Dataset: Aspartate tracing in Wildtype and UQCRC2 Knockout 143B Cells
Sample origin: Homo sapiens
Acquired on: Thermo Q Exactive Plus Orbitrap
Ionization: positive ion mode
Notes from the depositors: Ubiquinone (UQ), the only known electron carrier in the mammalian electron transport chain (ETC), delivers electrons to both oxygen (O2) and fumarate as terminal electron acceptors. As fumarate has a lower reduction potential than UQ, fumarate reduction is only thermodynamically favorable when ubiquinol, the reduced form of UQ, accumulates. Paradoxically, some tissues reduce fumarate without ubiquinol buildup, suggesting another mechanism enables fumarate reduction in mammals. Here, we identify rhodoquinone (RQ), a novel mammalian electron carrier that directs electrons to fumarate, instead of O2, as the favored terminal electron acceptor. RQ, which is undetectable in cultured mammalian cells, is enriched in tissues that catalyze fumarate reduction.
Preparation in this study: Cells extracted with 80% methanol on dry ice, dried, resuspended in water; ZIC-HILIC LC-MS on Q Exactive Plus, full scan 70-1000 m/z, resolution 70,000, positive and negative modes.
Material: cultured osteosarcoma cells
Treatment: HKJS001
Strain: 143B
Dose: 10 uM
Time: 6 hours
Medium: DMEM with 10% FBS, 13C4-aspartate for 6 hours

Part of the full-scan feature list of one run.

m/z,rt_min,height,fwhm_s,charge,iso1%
338.341,3.50,2.7e4,19,-,-
87.056,3.52,4.1e4,15,-,-
244.154,3.55,4.4e4,34,-,-
366.210,3.55,3.2e4,22,-,-
193.002,3.55,3.2e4,22,-,-
144.927,3.55,3.2e4,10,-,-
760.461,3.57,3.4e4,26,-,-
103.956,3.59,2.0e5,9,-,-
382.041,3.59,9.9e4,7,-,-
224.914,3.59,9.2e4,12,-,-
198.128,3.59,7.4e4,47,-,-
167.154,3.59,7.1e4,51,-,-
105.954,3.59,6.6e4,29,-,-
134.081,3.59,4.9e4,15,-,-
141.102,3.59,4.4e4,19,-,-
99.092,3.59,3.8e4,10,-,-
102.055,3.59,3.5e4,51,-,-
444.404,3.59,3.3e4,13,-,-
163.123,3.59,3.1e4,15,-,-
104.037,3.59,2.9e4,7,-,-
171.157,3.62,5.6e4,25,-,-
251.185,3.62,4.9e4,55,-,-
206.117,3.62,3.9e4,47,-,-
111.081,3.62,3.3e4,9,-,-
89.073,3.62,3.2e4,25,-,-
206.190,3.64,3.2e4,19,-,-
177.127,3.64,3.2e4,16,-,-
229.154,3.67,6.4e4,55,-,-
432.280,3.67,6.0e4,65,-,-
230.248,3.67,5.2e4,82,-,-
106.065,3.67,4.7e4,22,-,-
672.408,3.67,3.4e4,9,-,-
198.149,3.67,3.4e4,29,-,-
127.112,3.67,3.0e4,9,-,-
227.127,3.67,3.0e4,13,-,-
179.118,3.67,2.7e4,12,-,-
304.175,3.69,3.9e4,104,-,-
98.072,3.69,2.7e4,16,-,-
181.059,3.72,4.5e4,47,-,-
195.138,3.72,3.9e4,55,-,-
